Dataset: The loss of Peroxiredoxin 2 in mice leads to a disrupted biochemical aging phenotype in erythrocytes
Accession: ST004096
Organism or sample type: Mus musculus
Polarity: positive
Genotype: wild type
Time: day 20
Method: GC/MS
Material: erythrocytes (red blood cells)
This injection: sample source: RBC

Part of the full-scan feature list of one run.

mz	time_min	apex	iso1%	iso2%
130.5	3.71	1.0e5	-	-
84.9	3.71	9.0e4	-	-
203.7	3.71	6.9e4	-	-
261.5	3.71	6.7e4	-	-
115.1	3.71	2.7e5	-	-
206.1	3.71	2.7e5	-	-
262.3	3.71	2.6e5	-	-
208.1	3.71	2.6e5	-	-
59.1	3.71	2.6e5	-	-
148.1	3.71	2.5e5	-	-
146.2	3.71	2.4e5	-	-
103.1	3.71	1.8e5	-	-
132.1	3.71	1.8e5	-	-
134.0	3.71	1.6e5	-	-
176.1	3.71	1.5e5	-	-
117.0	3.71	1.4e5	-	-
177.0	3.71	1.4e5	-	-
55.1	3.71	1.4e5	-	-
95.0	3.71	1.2e5	-	-
204.4	3.71	1.2e5	-	-
119.1	3.71	1.2e5	-	-
101.0	3.71	1.1e5	-	-
83.2	3.71	8.9e4	-	-
203.3	3.71	7.2e4	-	-
160.6	3.71	6.2e4	-	-
94.3	3.71	6.0e4	-	-
113.1	3.71	6.0e4	-	-
96.2	3.72	1.1e5	-	-
187.3	3.72	1.1e5	-	-
170.0	3.72	8.2e4	-	-
194.2	3.74	7.8e4	-	-
280.5	3.75	8.6e4	-	-
119.1	3.75	6.9e4	-	-
84.1	3.76	9.9e4	-	-
66.2	3.76	6.5e4	-	-
145.7	3.76	7.1e4	-	-
190.8	3.77	1.3e5	-	-
115.1	3.77	5.9e4	-	-
105.2	3.77	1.1e5	-	-
282.1	3.78	1.2e5	-	-
